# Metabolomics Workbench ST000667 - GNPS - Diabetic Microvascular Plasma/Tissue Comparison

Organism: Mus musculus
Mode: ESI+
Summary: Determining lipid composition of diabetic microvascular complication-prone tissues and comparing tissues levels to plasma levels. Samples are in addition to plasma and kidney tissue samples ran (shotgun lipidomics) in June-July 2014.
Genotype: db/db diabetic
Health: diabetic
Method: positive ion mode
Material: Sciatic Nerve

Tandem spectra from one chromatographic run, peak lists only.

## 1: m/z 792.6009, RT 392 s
MZ=184.0742|INT=24.4
MZ=605.5457|INT=8.9
MZ=606.5502|INT=14.1
MZ=607.5537|INT=60.4
MZ=651.5312|INT=36.0
MZ=734.5645|INT=100.0

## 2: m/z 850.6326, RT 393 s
MZ=184.0740|INT=23.6
MZ=478.3347|INT=2.3
MZ=577.5168|INT=10.2
MZ=651.5359|INT=3.2
MZ=665.5361|INT=4.3
MZ=735.5855|INT=4.1
MZ=753.5501|INT=5.1
MZ=792.5862|INT=95.5
MZ=815.6313|INT=2.9
MZ=850.6285|INT=100.0

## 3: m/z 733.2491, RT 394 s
MZ=125.0002|INT=3.5
MZ=184.0737|INT=100.0
MZ=185.0766|INT=15.6
MZ=714.5961|INT=3.3

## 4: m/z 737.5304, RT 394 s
MZ=184.0734|INT=100.0
MZ=185.0762|INT=39.8
MZ=186.0776|INT=28.2
MZ=187.0804|INT=3.7
MZ=339.2897|INT=8.2
MZ=340.2915|INT=6.6
MZ=398.2450|INT=3.4
MZ=399.2474|INT=3.1
MZ=596.5090|INT=4.8
MZ=735.2058|INT=3.6

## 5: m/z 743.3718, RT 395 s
MZ=184.0732|INT=19.8
MZ=601.5165|INT=17.8
MZ=602.5201|INT=41.5
MZ=734.5661|INT=100.0
MZ=735.5703|INT=2.8

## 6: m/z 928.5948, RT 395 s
MZ=184.0732|INT=11.1
MZ=734.5657|INT=100.0
MZ=928.5919|INT=25.6

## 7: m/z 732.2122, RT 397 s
MZ=86.0986|INT=2.6
MZ=124.9995|INT=2.9
MZ=184.0733|INT=100.0
MZ=590.5230|INT=7.6
MZ=713.5978|INT=2.6

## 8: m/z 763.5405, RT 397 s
MZ=125.0002|INT=3.0
MZ=184.0737|INT=100.0
MZ=185.0765|INT=40.0
MZ=186.0777|INT=28.0
MZ=187.0806|INT=3.5
MZ=728.5921|INT=2.1
MZ=760.5852|INT=4.4
MZ=761.1462|INT=3.4

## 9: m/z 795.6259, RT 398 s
MZ=184.0727|INT=66.4
MZ=185.0764|INT=11.3
MZ=579.5317|INT=100.0
MZ=654.5446|INT=2.6
MZ=760.5936|INT=4.9
MZ=761.6093|INT=2.2
MZ=762.6058|INT=2.6
MZ=778.5575|INT=18.4
MZ=793.0509|INT=3.4

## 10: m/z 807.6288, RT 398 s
MZ=184.0759|INT=69.0
MZ=386.2744|INT=11.4
MZ=526.2911|INT=14.8
MZ=605.5511|INT=59.0
MZ=608.5217|INT=22.0
MZ=666.5560|INT=15.4
MZ=760.5620|INT=13.7
MZ=761.5924|INT=12.3
MZ=790.5371|INT=11.2
MZ=807.6318|INT=100.0

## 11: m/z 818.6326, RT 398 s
MZ=184.0737|INT=17.9
MZ=633.5706|INT=2.3
MZ=760.5825|INT=100.0

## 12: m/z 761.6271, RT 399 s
MZ=86.0985|INT=4.0
MZ=125.0007|INT=9.5
MZ=184.0736|INT=100.0
MZ=184.8508|INT=3.5
MZ=184.9627|INT=6.9
MZ=185.0762|INT=36.9
MZ=496.3377|INT=3.2
MZ=497.3419|INT=4.1
MZ=578.5198|INT=2.6
MZ=759.1430|INT=17.7

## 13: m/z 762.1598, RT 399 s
MZ=86.0982|INT=3.5
MZ=125.0006|INT=8.0
MZ=184.0738|INT=100.0
MZ=185.0766|INT=30.8
MZ=759.1419|INT=5.7

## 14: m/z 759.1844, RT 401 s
MZ=86.0960|INT=2.5
MZ=124.9974|INT=2.7
MZ=184.0727|INT=100.0
MZ=185.0753|INT=16.8

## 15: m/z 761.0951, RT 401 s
MZ=86.0982|INT=5.2
MZ=125.0003|INT=12.6
MZ=166.0625|INT=2.2
MZ=184.0730|INT=100.0
MZ=184.8495|INT=2.4
MZ=184.9622|INT=5.4
MZ=185.0718|INT=3.1
MZ=496.3377|INT=4.0
MZ=758.1406|INT=8.2

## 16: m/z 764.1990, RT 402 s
MZ=86.0969|INT=2.4
MZ=124.9994|INT=4.6
MZ=184.0728|INT=100.0
MZ=185.0756|INT=40.7
MZ=186.0768|INT=29.7
MZ=187.0804|INT=4.1
MZ=760.5769|INT=4.0
MZ=762.5792|INT=2.7

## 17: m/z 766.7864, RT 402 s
MZ=184.0750|INT=2.4
MZ=186.0769|INT=2.3
MZ=341.3029|INT=2.9
MZ=577.5042|INT=2.2
MZ=583.5255|INT=2.8
MZ=625.5148|INT=100.0
MZ=707.5212|INT=3.5

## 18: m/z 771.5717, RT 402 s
MZ=184.0726|INT=93.4
MZ=185.0768|INT=10.5
MZ=599.4966|INT=10.3
MZ=723.4946|INT=18.5
MZ=753.5944|INT=7.3
MZ=760.5818|INT=100.0
MZ=761.5782|INT=4.9
MZ=762.5884|INT=11.2
MZ=763.5841|INT=7.7
MZ=764.6111|INT=3.9

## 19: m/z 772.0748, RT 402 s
MZ=184.0732|INT=70.1
MZ=185.0749|INT=8.2
MZ=575.4924|INT=5.2
MZ=599.4939|INT=11.6
MZ=600.5055|INT=6.6
MZ=723.4888|INT=12.8
MZ=724.4857|INT=7.5
MZ=760.5765|INT=100.0
MZ=761.5800|INT=61.7
MZ=772.0731|INT=10.7

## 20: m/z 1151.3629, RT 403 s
MZ=184.0719|INT=5.2
MZ=599.4916|INT=4.4
MZ=723.4842|INT=8.0
MZ=760.5781|INT=100.0
MZ=761.5772|INT=3.0
MZ=762.5776|INT=2.4
MZ=782.5632|INT=97.7
MZ=783.5762|INT=2.1
MZ=1151.3485|INT=23.7

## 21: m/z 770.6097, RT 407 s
MZ=184.0726|INT=7.6
MZ=262.2525|INT=19.6
MZ=560.5381|INT=6.8
MZ=572.5369|INT=38.8
MZ=574.5544|INT=4.6
MZ=590.5470|INT=42.0
MZ=608.5566|INT=4.3
MZ=629.5380|INT=9.5
MZ=752.5986|INT=100.0
MZ=770.6045|INT=57.9

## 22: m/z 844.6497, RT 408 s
MZ=184.0735|INT=11.8
MZ=786.5969|INT=100.0
MZ=844.6490|INT=14.7

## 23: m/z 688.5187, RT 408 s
MZ=299.2592|INT=37.9
MZ=305.2872|INT=4.8
MZ=311.2583|INT=17.8
MZ=313.2760|INT=8.7
MZ=378.2705|INT=8.8
MZ=390.2779|INT=17.8
MZ=547.5012|INT=25.1
MZ=547.5394|INT=6.5
MZ=686.3143|INT=4.1
MZ=688.5262|INT=100.0

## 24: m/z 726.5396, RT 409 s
MZ=290.2840|INT=5.2
MZ=308.2945|INT=4.7
MZ=337.2737|INT=40.2
MZ=339.2881|INT=100.0
MZ=388.2601|INT=84.9
MZ=390.2758|INT=23.0
MZ=462.2971|INT=19.6
MZ=585.5210|INT=68.8
MZ=708.5300|INT=9.5
MZ=726.5377|INT=66.1

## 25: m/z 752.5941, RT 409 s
MZ=361.2741|INT=32.0
MZ=362.2771|INT=55.7
MZ=363.2796|INT=35.9
MZ=388.2926|INT=6.2
MZ=390.2753|INT=23.6
MZ=391.2788|INT=33.5
MZ=392.2818|INT=20.2
MZ=572.5385|INT=9.4
MZ=610.5222|INT=8.6
MZ=611.5337|INT=100.0

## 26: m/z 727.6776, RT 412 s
MZ=337.2749|INT=25.1
MZ=338.2784|INT=25.5
MZ=339.2901|INT=100.0
MZ=340.2936|INT=99.2
MZ=388.2616|INT=66.1
MZ=389.2654|INT=64.6
MZ=390.2778|INT=14.0
MZ=391.2807|INT=13.3
MZ=463.3007|INT=14.6
MZ=586.5256|INT=85.7

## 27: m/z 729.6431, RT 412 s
MZ=264.2700|INT=22.5
MZ=265.2733|INT=17.9
MZ=339.2883|INT=6.8
MZ=340.2929|INT=11.7
MZ=341.2965|INT=9.9
MZ=531.5309|INT=12.9
MZ=548.5383|INT=8.3
MZ=549.5416|INT=40.2
MZ=588.5359|INT=12.2
MZ=711.5926|INT=100.0

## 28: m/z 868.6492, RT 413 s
MZ=184.0741|INT=12.4
MZ=683.5909|INT=36.6
MZ=810.5969|INT=100.0

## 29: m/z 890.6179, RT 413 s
MZ=264.2692|INT=12.7
MZ=587.5355|INT=28.7
MZ=612.6064|INT=11.3
MZ=630.6132|INT=28.1
MZ=792.6627|INT=97.6
MZ=806.5599|INT=5.9
MZ=810.6765|INT=20.6
MZ=854.5802|INT=7.1
MZ=872.5963|INT=8.2
MZ=890.6081|INT=100.0

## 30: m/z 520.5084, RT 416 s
MZ=236.2437|INT=3.4
MZ=252.2701|INT=14.7
MZ=264.2679|INT=100.0
MZ=282.2780|INT=4.6
MZ=502.5059|INT=22.0
MZ=503.3136|INT=2.4
MZ=503.4973|INT=7.3
MZ=520.5045|INT=99.9

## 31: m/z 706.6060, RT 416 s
MZ=285.2415|INT=44.8
MZ=313.2726|INT=25.7
MZ=509.4908|INT=100.0
MZ=527.5018|INT=59.6
MZ=689.5565|INT=2.4

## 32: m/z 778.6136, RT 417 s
MZ=184.0731|INT=16.7
MZ=185.0758|INT=4.8
MZ=186.0770|INT=4.1
MZ=387.2895|INT=3.2
MZ=388.2921|INT=4.5
MZ=389.2951|INT=2.4
MZ=637.5528|INT=100.0
MZ=720.5858|INT=41.6
MZ=774.5937|INT=3.6

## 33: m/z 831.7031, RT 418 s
MZ=184.0732|INT=100.0
MZ=467.3632|INT=16.9
MZ=603.5319|INT=46.9
MZ=604.5379|INT=11.8
MZ=633.6364|INT=11.8
MZ=646.5815|INT=69.1
MZ=669.6590|INT=10.5
MZ=744.5485|INT=31.1
MZ=774.6024|INT=15.7
MZ=813.6434|INT=15.1

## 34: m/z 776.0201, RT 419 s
MZ=86.0982|INT=2.3
MZ=125.0005|INT=4.8
MZ=184.0738|INT=100.0
MZ=185.0767|INT=26.9
MZ=773.1116|INT=6.2

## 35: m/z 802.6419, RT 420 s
MZ=184.0719|INT=19.1
MZ=387.2906|INT=4.7
MZ=390.2745|INT=2.6
MZ=413.3042|INT=5.0
MZ=415.3188|INT=3.8
MZ=522.3478|INT=2.6
MZ=603.5327|INT=7.7
MZ=661.5457|INT=5.9
MZ=744.5829|INT=100.0

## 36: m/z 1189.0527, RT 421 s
MZ=937.1060|INT=6.8
MZ=1050.1858|INT=8.1
MZ=1087.3306|INT=8.5
MZ=1120.3574|INT=33.8
MZ=1120.6924|INT=10.5
MZ=1173.2531|INT=9.4
MZ=1177.7064|INT=9.8
MZ=1183.3811|INT=100.0
MZ=1183.7167|INT=27.0
MZ=1189.0597|INT=7.5

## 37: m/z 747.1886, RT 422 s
MZ=86.0988|INT=2.6
MZ=125.0011|INT=4.7
MZ=184.0738|INT=100.0
MZ=605.5389|INT=9.7
MZ=744.1968|INT=3.0

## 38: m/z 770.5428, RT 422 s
MZ=125.0004|INT=4.0
MZ=184.0739|INT=100.0
MZ=504.3441|INT=9.7
MZ=506.3587|INT=4.5
MZ=627.5309|INT=3.3
MZ=628.5361|INT=5.5
MZ=629.5443|INT=58.0
MZ=768.1260|INT=7.8

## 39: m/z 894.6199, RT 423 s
MZ=184.0723|INT=3.0
MZ=634.6294|INT=2.9
MZ=650.6377|INT=2.3
MZ=651.6531|INT=2.6
MZ=652.6501|INT=11.4
MZ=709.6060|INT=100.0
MZ=814.6833|INT=3.2
MZ=836.6113|INT=22.6
MZ=836.6595|INT=2.6
MZ=894.6118|INT=54.9

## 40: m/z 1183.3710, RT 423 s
MZ=289.1582|INT=13.2
MZ=709.5984|INT=30.5
MZ=746.6049|INT=12.1
MZ=993.6337|INT=11.3
MZ=1050.1860|INT=12.0
MZ=1087.3126|INT=15.8
MZ=1120.3606|INT=41.8
MZ=1173.2377|INT=15.2
MZ=1177.7141|INT=17.4
MZ=1183.3856|INT=100.0

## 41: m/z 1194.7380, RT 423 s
MZ=993.6464|INT=8.8
MZ=1050.1875|INT=7.9
MZ=1087.3318|INT=6.9
MZ=1120.3551|INT=38.6
MZ=1120.6985|INT=12.4
MZ=1173.2523|INT=7.5
MZ=1177.7087|INT=11.4
MZ=1183.3802|INT=100.0
MZ=1183.7184|INT=34.2
MZ=1189.0605|INT=10.5

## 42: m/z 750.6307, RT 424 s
MZ=313.2745|INT=50.8
MZ=314.2774|INT=58.9
MZ=315.2802|INT=28.7
MZ=551.4999|INT=18.8
MZ=552.5048|INT=40.7
MZ=553.5090|INT=100.0
MZ=569.5120|INT=4.6
MZ=570.5160|INT=9.0
MZ=571.5178|INT=26.5
MZ=733.5702|INT=5.1

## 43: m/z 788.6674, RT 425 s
MZ=184.0733|INT=38.6
MZ=185.0757|INT=2.4
MZ=262.2538|INT=4.6
MZ=339.2870|INT=2.7
MZ=550.5585|INT=2.9
MZ=561.5218|INT=7.2
MZ=568.5723|INT=4.2
MZ=603.5326|INT=100.0
MZ=730.5782|INT=9.6

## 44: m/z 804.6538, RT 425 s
MZ=184.0736|INT=14.2
MZ=746.6023|INT=100.0
MZ=804.6510|INT=19.6

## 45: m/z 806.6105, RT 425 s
MZ=184.0732|INT=6.9
MZ=262.2531|INT=23.7
MZ=608.5751|INT=12.6
MZ=610.5929|INT=2.4
MZ=626.5839|INT=40.4
MZ=644.5948|INT=5.7
MZ=665.5594|INT=3.1
MZ=747.6038|INT=11.5
MZ=748.6107|INT=66.3
MZ=788.6382|INT=100.0

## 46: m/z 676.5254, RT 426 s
MZ=285.2425|INT=65.7
MZ=312.3270|INT=4.6
MZ=313.2750|INT=22.9
MZ=364.2590|INT=9.0
MZ=392.2942|INT=25.9
MZ=535.4988|INT=18.7
MZ=535.5146|INT=10.2
MZ=616.1681|INT=4.3
MZ=658.5084|INT=10.0
MZ=676.5218|INT=100.0

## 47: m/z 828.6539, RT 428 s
MZ=184.0735|INT=12.4
MZ=630.6151|INT=2.5
MZ=648.6319|INT=5.5
MZ=666.6342|INT=3.3
MZ=770.6021|INT=100.0
MZ=810.6769|INT=8.7
MZ=828.6469|INT=39.5

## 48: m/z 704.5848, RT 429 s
MZ=313.2729|INT=26.2
MZ=314.2768|INT=32.6
MZ=315.2786|INT=19.2
MZ=339.2888|INT=60.8
MZ=340.2925|INT=100.0
MZ=341.2953|INT=62.1
MZ=364.2598|INT=28.3
MZ=365.2636|INT=41.5
MZ=366.2664|INT=23.1
MZ=563.5294|INT=65.1

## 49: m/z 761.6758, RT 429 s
MZ=124.9999|INT=2.3
MZ=184.0735|INT=100.0
MZ=185.0764|INT=29.1
MZ=186.0768|INT=11.1
MZ=339.2893|INT=3.6
MZ=340.2922|INT=3.6
MZ=703.5387|INT=3.1
MZ=729.5578|INT=3.9
MZ=743.6261|INT=4.3

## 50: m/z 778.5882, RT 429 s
MZ=385.2736|INT=53.1
MZ=386.2765|INT=100.0
MZ=387.2800|INT=69.4
MZ=389.3032|INT=40.7
MZ=390.2766|INT=15.9
MZ=392.2913|INT=29.4
MZ=393.2948|INT=47.7
MZ=394.2967|INT=24.2
MZ=637.5458|INT=64.8
MZ=760.5518|INT=8.4

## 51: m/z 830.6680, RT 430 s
MZ=184.0739|INT=10.9
MZ=645.5803|INT=4.1
MZ=650.5965|INT=2.4
MZ=771.6096|INT=2.5
MZ=772.6146|INT=100.0
MZ=830.6650|INT=36.8

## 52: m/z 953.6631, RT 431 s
MZ=184.0742|INT=13.0
MZ=659.5906|INT=2.1
MZ=759.6295|INT=100.0
MZ=953.6595|INT=22.6

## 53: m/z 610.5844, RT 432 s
MZ=59.0628|INT=19.3
MZ=264.2676|INT=16.8
MZ=312.2593|INT=11.7
MZ=313.2619|INT=8.1
MZ=338.2779|INT=13.3
MZ=339.2811|INT=11.7
MZ=574.5538|INT=15.8
MZ=575.4902|INT=37.8
MZ=592.5657|INT=41.0
MZ=610.5853|INT=100.0

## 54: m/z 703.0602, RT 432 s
MZ=266.2844|INT=5.6
MZ=311.2583|INT=16.0
MZ=313.2743|INT=21.1
MZ=339.2894|INT=100.0
MZ=364.2615|INT=42.4
MZ=390.2760|INT=10.5
MZ=392.2917|INT=9.0
MZ=462.2976|INT=5.8
MZ=561.5236|INT=33.4
MZ=684.5278|INT=4.6

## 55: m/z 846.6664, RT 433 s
MZ=184.0734|INT=11.5
MZ=661.6006|INT=2.2
MZ=788.6126|INT=100.0
MZ=846.6650|INT=13.8

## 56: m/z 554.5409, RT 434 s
MZ=264.2683|INT=28.3
MZ=265.2707|INT=43.7
MZ=266.2740|INT=21.4
MZ=282.2788|INT=5.0
MZ=283.2821|INT=6.1
MZ=518.5167|INT=10.4
MZ=534.5270|INT=5.6
MZ=535.5291|INT=7.9
MZ=536.5309|INT=100.0
MZ=554.5417|INT=14.9

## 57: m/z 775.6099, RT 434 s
MZ=313.2735|INT=13.1
MZ=339.2883|INT=13.9
MZ=340.2912|INT=12.9
MZ=577.5216|INT=10.5
MZ=577.5603|INT=16.7
MZ=578.5167|INT=62.5
MZ=595.5699|INT=19.9
MZ=596.5278|INT=18.9
MZ=757.6218|INT=100.0
MZ=775.6168|INT=88.4

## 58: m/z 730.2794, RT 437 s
MZ=339.2892|INT=91.6
MZ=340.2928|INT=100.0
MZ=341.2950|INT=12.0
MZ=390.2763|INT=43.4
MZ=391.2798|INT=45.4
MZ=392.2827|INT=6.5
MZ=462.2985|INT=4.8
MZ=463.2991|INT=6.0
MZ=588.5410|INT=41.0
MZ=589.5462|INT=13.2

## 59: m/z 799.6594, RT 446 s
MZ=184.0740|INT=44.1
MZ=262.2531|INT=1.7
MZ=264.2684|INT=1.7
MZ=601.5728|INT=6.3
MZ=602.5858|INT=4.4
MZ=619.5833|INT=6.9
MZ=764.6371|INT=10.7
MZ=781.6382|INT=24.2
MZ=782.6478|INT=7.6
MZ=799.6632|INT=100.0

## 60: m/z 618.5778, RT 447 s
MZ=133.1155|INT=2.5
MZ=245.2251|INT=19.0
MZ=262.2492|INT=54.4
MZ=500.1537|INT=19.8
MZ=600.5632|INT=5.4
MZ=600.5775|INT=21.6
MZ=618.5776|INT=100.0

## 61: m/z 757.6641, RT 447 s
MZ=264.2681|INT=19.8
MZ=265.2713|INT=13.5
MZ=559.5587|INT=12.8
MZ=576.5677|INT=7.7
MZ=577.5721|INT=40.0
MZ=595.5848|INT=5.8
MZ=739.6237|INT=100.0

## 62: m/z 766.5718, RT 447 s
MZ=264.2686|INT=7.1
MZ=265.2741|INT=5.8
MZ=321.3117|INT=3.2
MZ=361.2714|INT=12.2
MZ=378.2763|INT=11.9
MZ=389.3054|INT=27.4
MZ=406.3096|INT=9.8
MZ=588.6067|INT=4.7
MZ=625.5422|INT=10.1
MZ=766.5662|INT=100.0

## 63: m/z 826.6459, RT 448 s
MZ=184.0724|INT=11.1
MZ=628.5928|INT=6.2
MZ=629.6017|INT=12.7
MZ=646.6044|INT=9.1
MZ=766.5069|INT=5.1
MZ=767.5483|INT=5.1
MZ=791.6544|INT=32.5
MZ=808.6562|INT=25.2
MZ=809.6643|INT=24.6
MZ=826.6567|INT=100.0

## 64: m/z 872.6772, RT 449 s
MZ=184.0732|INT=12.7
MZ=687.6224|INT=3.2
MZ=813.6792|INT=3.2
MZ=814.6478|INT=100.0
MZ=872.6798|INT=21.6

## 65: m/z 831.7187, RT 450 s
MZ=184.0739|INT=17.4
MZ=772.6173|INT=8.2
MZ=773.6215|INT=100.0

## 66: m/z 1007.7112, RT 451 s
MZ=184.0732|INT=11.0
MZ=813.6765|INT=100.0
MZ=1007.7090|INT=21.8

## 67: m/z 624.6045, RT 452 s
MZ=59.0634|INT=16.1
MZ=263.2288|INT=9.2
MZ=327.2518|INT=39.2
MZ=353.2709|INT=72.7
MZ=379.2788|INT=73.4
MZ=381.2833|INT=9.3
MZ=547.4672|INT=88.1
MZ=589.5063|INT=28.8
MZ=606.5771|INT=21.0
MZ=624.6019|INT=100.0

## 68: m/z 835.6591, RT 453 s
MZ=620.5895|INT=0.9
MZ=630.6029|INT=0.6
MZ=638.6162|INT=1.6
MZ=652.5983|INT=11.3
MZ=656.6188|INT=3.7
MZ=776.5875|INT=24.4
MZ=777.6490|INT=1.6
MZ=818.6668|INT=2.7
MZ=830.6356|INT=5.2
MZ=835.6605|INT=100.0

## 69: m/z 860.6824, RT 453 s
MZ=184.0734|INT=11.8
MZ=675.6102|INT=2.5
MZ=802.6267|INT=100.0
MZ=860.6813|INT=29.9

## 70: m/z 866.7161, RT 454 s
MZ=59.0638|INT=4.4
MZ=184.0737|INT=8.4
MZ=264.2685|INT=2.8
MZ=610.5886|INT=4.0
MZ=628.5998|INT=14.7
MZ=646.6088|INT=2.1
MZ=790.6511|INT=33.3
MZ=808.6617|INT=9.1
MZ=863.9206|INT=1.8
MZ=866.7048|INT=100.0

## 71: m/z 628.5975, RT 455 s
MZ=250.2555|INT=1.8
MZ=252.2668|INT=1.9
MZ=262.2525|INT=14.8
MZ=264.2684|INT=27.4
MZ=280.2625|INT=2.8
MZ=282.2776|INT=3.4
MZ=355.0701|INT=0.7
MZ=598.5808|INT=1.5
MZ=610.5896|INT=8.6
MZ=628.5978|INT=100.0

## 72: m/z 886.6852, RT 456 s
MZ=184.0739|INT=11.9
MZ=828.6444|INT=100.0
MZ=869.3710|INT=8.9
MZ=886.6932|INT=69.9

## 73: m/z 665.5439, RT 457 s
MZ=57.0677|INT=3.0
MZ=59.0627|INT=71.1
MZ=353.0945|INT=14.9
MZ=384.1428|INT=15.6
MZ=496.2706|INT=13.3
MZ=497.2567|INT=17.7
MZ=553.3268|INT=28.0
MZ=630.5150|INT=29.9
MZ=647.5988|INT=100.0

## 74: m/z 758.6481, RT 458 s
MZ=266.2845|INT=2.0
MZ=284.2946|INT=6.0
MZ=302.3054|INT=2.4
MZ=312.3259|INT=3.1
MZ=560.5735|INT=3.6
MZ=578.5840|INT=70.2
MZ=589.5520|INT=16.1
MZ=596.5949|INT=100.0
MZ=758.6408|INT=68.4

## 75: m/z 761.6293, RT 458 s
MZ=184.0733|INT=44.6
MZ=313.2730|INT=18.1
MZ=314.2783|INT=11.5
MZ=564.5414|INT=61.7
MZ=581.5479|INT=11.1
MZ=581.5918|INT=8.6
MZ=582.5510|INT=48.0
MZ=599.6002|INT=10.0
MZ=619.5610|INT=13.2
MZ=620.5677|INT=100.0

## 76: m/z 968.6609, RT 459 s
MZ=184.0736|INT=17.2
MZ=774.6304|INT=100.0
MZ=795.6737|INT=4.6
MZ=813.6729|INT=2.2
MZ=813.6943|INT=3.0
MZ=908.6293|INT=2.8
MZ=968.6511|INT=15.6

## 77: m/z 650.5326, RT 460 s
MZ=245.2231|INT=2.1
MZ=262.2454|INT=3.3
MZ=263.2339|INT=4.8
MZ=353.2669|INT=36.1
MZ=379.2837|INT=49.7
MZ=573.4856|INT=34.8
MZ=614.5919|INT=3.3
MZ=632.6010|INT=3.3
MZ=633.5041|INT=10.1
MZ=650.5344|INT=100.0

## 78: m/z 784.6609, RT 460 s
MZ=282.2816|INT=2.1
MZ=284.2987|INT=3.0
MZ=392.3157|INT=2.1
MZ=586.5875|INT=4.3
MZ=604.5985|INT=58.1
MZ=622.6085|INT=100.0
MZ=643.5780|INT=2.3
MZ=766.6394|INT=8.6
MZ=784.6580|INT=76.3

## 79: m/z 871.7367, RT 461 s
MZ=184.0732|INT=18.6
MZ=813.6781|INT=100.0
MZ=871.7279|INT=10.2

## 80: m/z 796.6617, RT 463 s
MZ=250.2539|INT=2.8
MZ=264.2670|INT=19.2
MZ=598.5936|INT=13.4
MZ=600.6027|INT=3.0
MZ=616.5990|INT=41.4
MZ=634.6100|INT=5.8
MZ=778.6494|INT=100.0
MZ=796.6581|INT=53.2

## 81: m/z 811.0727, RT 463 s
MZ=284.2946|INT=4.4
MZ=612.6047|INT=3.4
MZ=630.6154|INT=70.1
MZ=648.6258|INT=100.0
MZ=792.6649|INT=2.6

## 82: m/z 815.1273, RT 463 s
MZ=86.0982|INT=2.2
MZ=125.0003|INT=4.9
MZ=184.0734|INT=100.0
MZ=185.0765|INT=23.4
MZ=796.6730|INT=8.5
MZ=812.0650|INT=3.7

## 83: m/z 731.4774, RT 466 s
MZ=307.2993|INT=6.0
MZ=308.3012|INT=6.6
MZ=339.2895|INT=100.0
MZ=340.2932|INT=90.1
MZ=392.2924|INT=51.9
MZ=393.2958|INT=45.6
MZ=463.2996|INT=7.5
MZ=589.5535|INT=7.4
MZ=590.5574|INT=49.2
MZ=713.5637|INT=6.7

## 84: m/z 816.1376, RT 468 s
MZ=125.0001|INT=2.6
MZ=184.0735|INT=100.0
MZ=185.0765|INT=9.0
MZ=186.0773|INT=2.9
MZ=797.6777|INT=2.1

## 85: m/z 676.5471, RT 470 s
MZ=261.2255|INT=1.9
MZ=263.2396|INT=4.6
MZ=377.2694|INT=3.3
MZ=379.2815|INT=63.6
MZ=381.3004|INT=7.1
MZ=599.5020|INT=20.4
MZ=616.1717|INT=3.6
MZ=616.1956|INT=2.5
MZ=659.5201|INT=18.3
MZ=676.5460|INT=100.0

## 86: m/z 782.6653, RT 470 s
MZ=252.2697|INT=5.6
MZ=264.2686|INT=53.0
MZ=362.2748|INT=7.0
MZ=390.2764|INT=13.4
MZ=393.3361|INT=32.0
MZ=590.5831|INT=16.0
MZ=602.5834|INT=100.0
MZ=604.5944|INT=14.9
MZ=620.5957|INT=34.4
MZ=641.5814|INT=22.7

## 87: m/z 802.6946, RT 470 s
MZ=184.0736|INT=14.2
MZ=264.2687|INT=7.8
MZ=265.2715|INT=6.5
MZ=602.5809|INT=4.6
MZ=603.5879|INT=8.7
MZ=604.5913|INT=26.1
MZ=620.5913|INT=4.7
MZ=621.5993|INT=9.3
MZ=622.5997|INT=32.4
MZ=784.6522|INT=100.0

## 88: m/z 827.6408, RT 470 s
MZ=184.0736|INT=5.9
MZ=264.2692|INT=8.4
MZ=265.2715|INT=4.5
MZ=617.6039|INT=5.1
MZ=628.5966|INT=5.7
MZ=629.6039|INT=33.0
MZ=646.6110|INT=5.4
MZ=647.6145|INT=35.4
MZ=665.6244|INT=4.0
MZ=809.6666|INT=100.0

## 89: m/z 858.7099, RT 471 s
MZ=59.0646|INT=2.6
MZ=661.6406|INT=3.3
MZ=673.6028|INT=50.2
MZ=679.6373|INT=7.6
MZ=696.6549|INT=2.6
MZ=782.6507|INT=6.3
MZ=800.6520|INT=8.2
MZ=822.6848|INT=3.7
MZ=849.6536|INT=6.6
MZ=858.7106|INT=100.0

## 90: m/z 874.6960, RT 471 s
MZ=184.0739|INT=13.4
MZ=689.6294|INT=2.0
MZ=815.6959|INT=2.9
MZ=816.6504|INT=100.0
MZ=874.6973|INT=18.7

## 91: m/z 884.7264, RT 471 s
MZ=184.0688|INT=2.6
MZ=184.0802|INT=5.7
MZ=628.5995|INT=7.0
MZ=808.6603|INT=7.1
MZ=816.6070|INT=9.1
MZ=816.6459|INT=23.9
MZ=816.7020|INT=3.8
MZ=826.6839|INT=3.4
MZ=874.6532|INT=7.0
MZ=884.7191|INT=100.0

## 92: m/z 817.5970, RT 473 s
MZ=124.9999|INT=2.6
MZ=184.0738|INT=100.0
MZ=185.0767|INT=22.8
MZ=186.0778|INT=5.8
MZ=782.6448|INT=4.3
MZ=800.6591|INT=2.1
MZ=815.0701|INT=3.1

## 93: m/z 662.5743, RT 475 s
MZ=264.2733|INT=16.5
MZ=337.2728|INT=23.2
MZ=339.2856|INT=53.7
MZ=363.2860|INT=26.0
MZ=365.3012|INT=36.4
MZ=627.5263|INT=100.0
MZ=627.5532|INT=13.4
MZ=645.5244|INT=18.7
MZ=645.5488|INT=35.4
MZ=662.5797|INT=90.8

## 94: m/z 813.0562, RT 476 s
MZ=264.2690|INT=16.8
MZ=265.2721|INT=15.9
MZ=266.2752|INT=5.6
MZ=613.6089|INT=4.9
MZ=614.6130|INT=16.6
MZ=630.6153|INT=7.5
MZ=631.6201|INT=14.9
MZ=632.6234|INT=48.3
MZ=650.6333|INT=6.6
MZ=794.6738|INT=100.0

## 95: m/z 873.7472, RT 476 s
MZ=184.0745|INT=17.9
MZ=687.6306|INT=8.7
MZ=688.6278|INT=100.0
MZ=813.5322|INT=2.5
MZ=815.6956|INT=93.3
MZ=873.7417|INT=31.4

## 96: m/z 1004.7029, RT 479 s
MZ=116.9690|INT=1.3
MZ=195.0350|INT=26.9
MZ=264.2679|INT=2.8
MZ=612.6022|INT=3.6
MZ=630.6160|INT=14.9
MZ=648.6253|INT=3.0
MZ=792.6681|INT=42.1
MZ=810.6782|INT=18.6
MZ=1004.7042|INT=100.0

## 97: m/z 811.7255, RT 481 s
MZ=262.2534|INT=6.7
MZ=263.2567|INT=4.0
MZ=264.2692|INT=10.6
MZ=265.2724|INT=6.5
MZ=612.6031|INT=2.8
MZ=613.6093|INT=14.6
MZ=630.6146|INT=8.2
MZ=631.6194|INT=44.0
MZ=649.6273|INT=6.7
MZ=793.6701|INT=100.0

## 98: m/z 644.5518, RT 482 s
MZ=93.0687|INT=11.6
MZ=227.1675|INT=9.6
MZ=241.1626|INT=9.9
MZ=293.2259|INT=34.2
MZ=311.2387|INT=52.1
MZ=385.2874|INT=18.8
MZ=387.2915|INT=22.0
MZ=609.5235|INT=29.6
MZ=627.5336|INT=100.0
MZ=627.5736|INT=12.0

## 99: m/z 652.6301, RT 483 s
MZ=264.2682|INT=11.0
MZ=353.2674|INT=68.3
MZ=355.2836|INT=28.1
MZ=379.2835|INT=44.5
MZ=381.2990|INT=100.0
MZ=547.4708|INT=9.8
MZ=575.5007|INT=80.2
MZ=634.6112|INT=22.5
MZ=635.5194|INT=6.9
MZ=652.6301|INT=23.5

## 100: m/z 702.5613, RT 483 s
MZ=261.2205|INT=3.4
MZ=339.2834|INT=6.6
MZ=405.2994|INT=21.3
MZ=407.3176|INT=33.2
MZ=419.2633|INT=4.0
MZ=561.5217|INT=4.9
MZ=597.4905|INT=34.4
MZ=667.5245|INT=5.1
MZ=685.5428|INT=15.7
MZ=702.5620|INT=100.0
